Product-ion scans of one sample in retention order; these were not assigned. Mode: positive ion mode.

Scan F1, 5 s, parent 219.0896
m/z,rel. int.
54.986,34
56.964,30
71.948,38
98.970,1000
116.980,78
158.987,233
159.024,173
176.995,66
177.033,54
203.133,56

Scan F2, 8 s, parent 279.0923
m/z,rel. int.
98.970,1000
116.979,76
149.014,218
158.987,612
159.023,267
173.040,37
176.996,169
177.032,76
201.034,379
205.073,21
219.005,91
219.041,160
219.078,39
237.048,29

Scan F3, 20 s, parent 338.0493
m/z,rel. int.
71.038,262
73.036,57
88.064,192
90.062,32
105.089,48
124.040,31
141.066,20
177.044,964
179.041,1000
196.066,61
232.047,43
283.048,52
285.047,148

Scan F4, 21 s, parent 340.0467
m/z,rel. int.
71.039,171
73.034,62
88.064,137
90.062,90
105.092,43
107.085,32
177.044,346
179.041,1000
181.037,358
203.929,28
232.049,45
234.039,62
285.047,77
287.040,110

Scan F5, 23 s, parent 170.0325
m/z,rel. int.
92.049,33
152.021,353
170.032,1000

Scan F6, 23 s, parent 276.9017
m/z,rel. int.
96.928,22
112.896,1000
136.939,77
202.938,55
276.900,220

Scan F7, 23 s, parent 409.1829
m/z,rel. int.
112.896,311
114.893,523
136.940,207
138.939,57
210.873,80
212.870,326
212.969,48
234.919,84
236.918,39
260.759,23
308.849,121
310.848,1000
310.947,30
409.181,819

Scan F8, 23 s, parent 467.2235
m/z,rel. int.
112.897,201
114.893,155
136.942,60
138.940,18
212.869,18
218.940,16
234.918,27
236.916,18
268.833,23
270.828,118
270.946,26
286.799,60
292.874,99
294.873,146
308.849,58
310.846,62
332.895,15
366.808,13
368.803,51
368.865,70
368.924,35
467.224,1000

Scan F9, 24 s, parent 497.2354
m/z,rel. int.
136.940,804
166.947,30
201.934,35
202.976,28
218.943,541
234.916,462
300.909,33
300.945,301
316.920,1000
332.893,142
398.922,272
414.894,45
497.233,973

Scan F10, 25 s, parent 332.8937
m/z,rel. int.
136.940,1000
234.917,670
332.895,170

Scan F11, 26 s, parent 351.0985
m/z,rel. int.
112.895,398
136.940,64
138.935,47
154.936,79
178.874,40
216.915,59
232.153,15
253.086,79
268.831,368
268.996,65
269.078,49
316.203,18
334.203,55
334.217,173
351.102,1000

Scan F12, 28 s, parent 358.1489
m/z,rel. int.
91.055,18
114.093,34
123.114,49
144.086,30
152.053,16
165.064,24
165.076,24
167.087,33
174.102,33
176.878,8
229.036,38
232.987,19
247.055,10
276.186,42
297.935,44
341.098,398
341.159,47
342.210,59
358.151,1000

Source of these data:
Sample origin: Mus musculus
This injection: material: Retina; health: control; method: positive ion mode; genotype: db/m control
Project: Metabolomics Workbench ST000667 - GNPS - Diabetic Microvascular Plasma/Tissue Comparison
